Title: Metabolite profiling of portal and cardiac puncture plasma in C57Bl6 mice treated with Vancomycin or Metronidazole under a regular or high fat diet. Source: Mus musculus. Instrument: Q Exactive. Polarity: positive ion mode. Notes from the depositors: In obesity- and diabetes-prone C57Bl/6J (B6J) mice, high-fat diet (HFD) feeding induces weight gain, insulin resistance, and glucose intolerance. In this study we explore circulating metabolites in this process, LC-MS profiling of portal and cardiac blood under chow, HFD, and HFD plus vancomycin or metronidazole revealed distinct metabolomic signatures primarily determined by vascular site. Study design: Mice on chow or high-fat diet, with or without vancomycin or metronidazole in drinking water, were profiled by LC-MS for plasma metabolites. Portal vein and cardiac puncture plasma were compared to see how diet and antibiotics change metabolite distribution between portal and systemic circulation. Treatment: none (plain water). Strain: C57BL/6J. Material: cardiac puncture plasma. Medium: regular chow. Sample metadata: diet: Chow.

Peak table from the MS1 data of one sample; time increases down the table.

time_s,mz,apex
226,158.080,2.4e5
226,313.089,8.5e5
226,123.050,4.5e5
226,250.986,3.9e5
226,342.117,2.2e5
227,238.142,3.2e5
227,199.107,3.1e5
227,184.985,3.0e5
227,123.051,2.5e5
227,218.101,2.4e5
227,314.086,1.6e6
228,209.137,7.5e5
228,123.058,4.5e5
228,131.533,3.9e5
228,111.020,3.7e5
228,162.075,3.1e5
229,123.051,2.5e5
229,302.121,6.8e5
229,230.101,5.3e5
229,190.070,4.5e5
229,248.111,2.2e5
230,132.065,3.4e5
230,172.059,2.6e5
232,369.349,3.2e5
233,90.054,2.5e5
233,89.059,2.6e5
233,168.122,8.2e5
233,152.099,2.7e5
234,173.077,1.9e5
234,133.085,2.6e5
239,498.286,3.5e5
240,146.059,3.4e5
240,480.275,3.2e5
241,267.178,4.9e5
242,462.194,2.3e5
243,121.039,1.8e6
244,201.061,4.9e5
244,284.205,2.0e5
244,316.084,4.5e5
244,171.101,3.3e5
244,664.192,2.2e5
244,153.090,2.1e5
244,136.061,2.5e5
245,212.112,9.3e5
245,163.059,2.4e5
245,717.194,2.2e5
245,146.055,4.0e5
245,104.045,3.0e5
245,107.052,2.0e5
245,116.053,1.7e6
245,178.052,2.1e5
246,219.075,1.1e6
246,130.049,8.5e5
246,116.070,5.5e5
246,189.061,4.6e5
246,190.106,3.8e5
246,183.076,1.9e5
246,147.050,2.2e5
246,133.052,2.0e5
246,194.047,7.6e5
246,617.175,6.9e5
246,133.054,4.6e5
246,697.205,4.7e5
246,679.121,3.4e5
246,666.127,1.9e5
247,669.175,1.5e6
247,188.073,5.5e5
247,498.762,2.7e5
247,86.060,2.5e5
247,327.137,2.1e5
247,116.047,4.0e5
247,680.124,1.9e5
248,616.171,1.6e6
248,667.135,6.5e5
248,671.173,4.9e5
248,128.045,4.1e5
248,342.246,2.5e5
248,670.178,6.1e5
248,698.208,2.2e5
248,682.121,2.0e5
248,221.091,2.0e5
248,203.076,4.0e5
248,652.148,3.3e5
248,717.159,4.5e5
248,664.156,3.5e5
248,232.189,3.3e5
248,699.204,1.8e5
249,214.179,5.2e5
249,668.141,3.0e5
249,225.158,2.2e5
249,632.166,1.9e5
249,700.131,2.3e5
249,274.127,2.0e5
249,480.790,2.7e6
249,155.042,1.3e6
249,178.118,9.4e5
249,73.039,4.6e5
249,748.223,4.2e5
249,360.066,2.4e5
249,496.764,2.4e5
